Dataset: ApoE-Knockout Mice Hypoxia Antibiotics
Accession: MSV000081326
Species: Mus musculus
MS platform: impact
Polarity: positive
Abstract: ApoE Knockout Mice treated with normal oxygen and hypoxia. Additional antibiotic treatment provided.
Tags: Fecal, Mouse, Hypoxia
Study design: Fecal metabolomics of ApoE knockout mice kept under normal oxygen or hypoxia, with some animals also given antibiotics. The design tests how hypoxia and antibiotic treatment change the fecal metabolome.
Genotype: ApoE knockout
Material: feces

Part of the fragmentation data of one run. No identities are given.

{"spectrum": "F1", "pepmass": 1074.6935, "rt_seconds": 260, "data": [[104.1068, 100], [105.1104, 9], [184.0734, 52], [185.0762, 5], [282.0173, 5], [487.2778, 40], [488.2818, 32], [489.2846, 7], [506.3573, 9], [524.3695, 94], [525.3746, 34], [526.3765, 7], [538.3895, 8], [539.3895, 4], [546.3518, 93], [547.3548, 80], [548.3619, 25], [549.3595, 5], [578.2900, 10], [579.2930, 4], [681.3903, 16], [682.3909, 6], [683.3805, 3], [1069.7084, 3], [1070.7156, 25], [1071.7208, 11], [1072.7146, 6], [1074.6962, 14]]}

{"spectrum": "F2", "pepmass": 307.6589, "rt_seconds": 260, "data": [[102.0864, 11], [104.1062, 12], [146.9702, 11], [166.0666, 10], [170.8904, 9], [170.9149, 15], [176.0387, 13], [184.0726, 12], [188.9238, 10], [196.9310, 38], [206.9282, 10], [208.9283, 8], [214.9408, 41], [216.9763, 11], [222.9429, 10], [232.9496, 23], [235.9954, 13], [237.9919, 62], [240.0944, 10], [240.9599, 22], [252.9523, 14], [254.0052, 19], [256.0026, 100], [257.0053, 9], [270.9650, 26], [272.0148, 8], [274.0143, 54], [275.0176, 14]]}

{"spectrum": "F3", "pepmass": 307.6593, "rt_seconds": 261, "data": [[95.0765, 10], [95.0896, 9], [107.0857, 11], [111.9831, 9], [160.0461, 9], [162.9704, 9], [163.9774, 10], [170.9080, 12], [177.9993, 10], [184.0733, 17], [196.9287, 37], [206.9333, 19], [212.9464, 13], [214.9412, 58], [226.9392, 12], [229.9880, 14], [232.9528, 20], [237.9933, 34], [238.9854, 9], [239.9376, 11], [240.0983, 9], [252.9572, 15], [254.0043, 18], [256.0025, 100], [257.0042, 11], [270.9624, 23], [274.0114, 51], [292.2920, 15]]}

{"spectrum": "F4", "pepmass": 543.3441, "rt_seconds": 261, "data": [[86.0958, 4], [104.1068, 32], [105.1112, 3], [146.9816, 27], [164.9939, 4], [184.0739, 3], [341.3051, 25], [443.2520, 6], [485.2609, 3], [487.2787, 100], [488.2820, 17]]}

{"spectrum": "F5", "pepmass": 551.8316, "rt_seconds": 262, "data": [[86.0958, 4], [104.1061, 13], [124.9989, 9], [148.9783, 3], [184.0729, 100], [185.0769, 7], [214.9404, 3], [244.9469, 4], [318.9560, 3], [341.2997, 3], [506.3583, 10], [507.3672, 6], [522.2649, 8], [540.2813, 4]]}

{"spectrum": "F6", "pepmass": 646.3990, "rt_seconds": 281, "data": [[165.0905, 6], [199.0228, 13], [469.3640, 100], [470.3668, 34], [471.3689, 8], [646.3951, 7]]}

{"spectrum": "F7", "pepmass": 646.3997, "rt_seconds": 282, "data": [[162.9999, 3], [165.0897, 4], [199.0208, 12], [469.3628, 100], [470.3672, 37], [471.3697, 7], [646.3977, 7]]}

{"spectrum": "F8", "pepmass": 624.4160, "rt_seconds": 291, "data": [[165.0914, 62], [166.0944, 7], [393.9705, 7], [413.9774, 4], [415.9732, 3], [455.9886, 4], [475.9919, 5], [477.9873, 7], [540.0054, 18], [541.0048, 3], [558.0159, 9], [622.0289, 100]]}

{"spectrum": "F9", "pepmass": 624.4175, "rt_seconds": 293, "data": [[165.0910, 8], [393.9702, 4], [415.9687, 3], [455.9883, 4], [475.9945, 4], [477.9879, 6], [540.0066, 16], [558.0153, 5], [622.0278, 100]]}

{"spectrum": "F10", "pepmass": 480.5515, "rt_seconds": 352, "data": [[95.0861, 4], [163.0201, 4], [184.0730, 4], [207.0577, 5], [218.1514, 5], [256.2668, 6], [257.3116, 4], [337.1822, 4], [344.9619, 4], [402.7911, 4], [480.5485, 100]]}

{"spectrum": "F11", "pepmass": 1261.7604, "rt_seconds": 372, "data": [[126.0548, 5], [138.0549, 5], [144.0660, 6], [168.0667, 4], [186.0759, 36], [204.0869, 76], [205.0910, 9], [366.1390, 100], [367.1411, 14], [572.5237, 5]]}

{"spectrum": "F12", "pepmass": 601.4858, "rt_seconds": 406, "data": [[179.0023, 10], [180.9801, 10], [194.9937, 11], [197.0138, 24], [198.0132, 16], [198.9950, 33], [211.9923, 10], [213.0050, 25], [214.0135, 9], [214.9890, 14], [216.9954, 12], [217.9975, 17], [228.9148, 9], [229.0000, 32], [230.0016, 16], [230.9812, 12], [231.0170, 23], [232.9996, 25], [233.9889, 16], [247.0109, 100], [248.0138, 12], [248.9914, 20], [267.0865, 19], [268.0792, 9], [283.0857, 16], [301.0243, 8], [303.1182, 9], [366.2018, 10]]}

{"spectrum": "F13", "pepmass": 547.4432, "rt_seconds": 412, "data": [[101.0990, 9], [124.1349, 9], [133.0764, 7], [170.0274, 6], [171.0123, 4], [193.0548, 16], [194.0530, 4], [207.0434, 7], [209.0484, 100], [210.0490, 15], [211.0429, 21], [211.0636, 11], [212.0616, 4], [225.0405, 5], [247.0108, 6], [282.2802, 10], [293.1437, 23], [294.1346, 9], [295.1409, 5], [399.3018, 6], [461.3268, 10], [463.3402, 6], [472.7580, 6], [494.0020, 4], [529.4235, 6], [545.5690, 5], [547.4408, 9]]}

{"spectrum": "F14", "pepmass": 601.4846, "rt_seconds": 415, "data": [[121.1006, 9], [164.9857, 12], [179.0024, 21], [180.9808, 14], [194.9955, 21], [197.0114, 54], [198.0103, 10], [198.9931, 14], [213.0059, 58], [214.0123, 13], [214.9830, 26], [216.9999, 28], [229.0006, 74], [230.0051, 13], [231.0182, 58], [232.0221, 13], [232.9978, 76], [233.9967, 15], [247.0121, 100], [248.0124, 19], [248.9933, 11], [267.0912, 24], [268.0898, 12], [281.1064, 22], [282.1082, 9], [283.0873, 15], [377.3169, 10], [601.4825, 52]]}

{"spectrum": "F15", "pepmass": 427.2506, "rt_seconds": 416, "data": [[164.9844, 24], [165.0923, 30], [179.0029, 38], [194.9970, 44], [196.9755, 24], [197.0106, 43], [198.0108, 15], [198.9904, 21], [210.9922, 16], [213.0070, 53], [214.9875, 29], [217.0020, 35], [229.0014, 65], [230.0053, 15], [231.0163, 36], [232.0211, 14], [232.9951, 77], [234.0000, 18], [234.9930, 19], [247.0121, 100], [247.0645, 23], [248.0124, 30], [249.0007, 26], [265.0739, 28], [281.0657, 18], [297.0628, 13], [299.0756, 20], [427.2480, 56]]}

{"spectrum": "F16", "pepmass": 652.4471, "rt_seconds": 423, "data": [[94.0675, 10], [107.0508, 7], [147.1152, 7], [149.1304, 8], [150.1425, 7], [174.0999, 6], [178.1193, 7], [184.0762, 27], [185.1314, 7], [218.1537, 96], [219.1554, 26], [225.1719, 7], [232.1366, 7], [241.1981, 7], [283.2616, 12], [313.2456, 7], [369.2763, 7], [432.2743, 8], [435.1674, 8], [435.3002, 100], [435.3902, 8], [436.3048, 39], [469.3825, 9], [495.2416, 8], [562.5750, 7], [594.5862, 7], [650.4276, 7], [650.4772, 10]]}

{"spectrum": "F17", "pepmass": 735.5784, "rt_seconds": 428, "data": [[86.0621, 4], [95.0816, 4], [107.0857, 5], [121.1015, 4], [184.0736, 100], [185.0797, 9], [191.0299, 4], [247.2380, 4], [252.2663, 8], [264.2690, 27], [265.2562, 8], [272.2605, 6], [282.2777, 38], [283.2815, 21], [284.2706, 4], [300.2892, 20], [301.2929, 6], [318.3015, 8], [344.2788, 4], [507.5009, 4], [519.4949, 6], [536.4994, 16], [554.5120, 66], [555.5157, 17], [556.5157, 12], [572.5194, 14], [573.5259, 10], [733.5413, 4]]}

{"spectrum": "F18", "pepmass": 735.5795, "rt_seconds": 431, "data": [[101.0629, 3], [182.8165, 4], [184.0736, 100], [185.0783, 18], [186.0748, 4], [254.2872, 4], [261.1875, 5], [264.2687, 11], [265.2540, 8], [282.2771, 23], [283.2575, 4], [283.2826, 7], [300.2876, 17], [315.2770, 4], [379.3157, 4], [461.0369, 4], [506.2195, 4], [536.5063, 10], [537.5057, 4], [554.5134, 22], [555.5159, 10], [556.5134, 4], [572.5245, 15], [573.5097, 4], [732.4943, 4], [732.6404, 3], [733.5464, 6]]}

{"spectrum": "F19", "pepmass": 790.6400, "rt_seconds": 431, "data": [[89.0583, 6], [135.1056, 6], [184.0730, 100], [185.0767, 10], [186.0780, 8], [252.2693, 11], [264.2709, 14], [265.2542, 22], [282.2809, 46], [300.2874, 24], [310.3125, 8], [310.3185, 8], [318.3003, 8], [329.3207, 7], [354.2927, 6], [409.2432, 5], [505.3117, 5], [514.4423, 6], [550.3268, 8], [574.5474, 7], [592.5643, 15], [610.5688, 50], [611.4931, 7], [611.5796, 16], [628.5912, 10], [629.5903, 6], [725.5568, 5], [780.5488, 5]]}

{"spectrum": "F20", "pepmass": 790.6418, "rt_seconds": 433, "data": [[86.0547, 7], [86.1009, 6], [117.0934, 7], [164.0079, 6], [168.1499, 7], [184.0731, 100], [185.0765, 18], [215.1848, 6], [264.2667, 20], [270.2811, 8], [281.2818, 6], [282.2787, 41], [283.2817, 9], [300.2473, 7], [300.2844, 20], [319.2833, 6], [329.3247, 6], [509.7689, 6], [574.5529, 16], [592.5698, 15], [593.5732, 9], [610.5745, 63], [611.5777, 25], [612.5819, 8], [628.5829, 14], [629.5740, 10], [786.5294, 8], [787.0463, 7]]}

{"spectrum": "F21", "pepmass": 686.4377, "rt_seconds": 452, "data": [[133.0810, 3], [211.1259, 3], [213.1277, 3], [231.0244, 3], [314.7488, 3], [317.2657, 3], [320.2273, 3], [357.2188, 6], [415.2191, 3], [496.2525, 4], [497.2752, 2], [551.3180, 3], [552.2255, 3], [553.3470, 3], [554.3444, 3], [561.4943, 4], [586.3697, 3], [611.3897, 4], [625.4340, 2], [666.4714, 2], [667.4628, 2], [683.4701, 3], [684.4961, 3], [686.4403, 100]]}

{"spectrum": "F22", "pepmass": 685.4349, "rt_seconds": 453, "data": [[115.0768, 2], [121.1008, 2], [147.0524, 2], [175.1322, 3], [184.0708, 2], [195.1254, 2], [234.9975, 2], [310.2711, 2], [316.2239, 2], [383.1398, 2], [440.2028, 2], [441.2103, 2], [495.2735, 5], [496.2732, 2], [497.2771, 5], [505.3506, 2], [515.3511, 2], [552.3251, 4], [553.3344, 4], [609.4028, 2], [610.3975, 2], [665.4536, 4], [667.4939, 2], [669.5452, 2], [682.4910, 3], [683.4869, 2], [683.5153, 4], [685.4352, 100]]}

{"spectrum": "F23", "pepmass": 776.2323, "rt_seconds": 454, "data": [[167.0550, 28], [184.0741, 35], [223.0623, 42], [224.0620, 9], [225.0408, 17], [267.0012, 10], [281.0479, 15], [285.0103, 26], [297.0792, 11], [299.0626, 54], [300.0628, 17], [301.0613, 14], [303.0199, 15], [341.0190, 8], [355.0706, 100], [356.0699, 37], [357.0677, 21], [359.0286, 49], [360.0312, 23], [361.0253, 12], [371.0996, 34], [372.0993, 9], [373.0815, 21], [415.0385, 9], [429.0883, 26], [431.0912, 8], [445.1189, 9], [594.5843, 10]]}
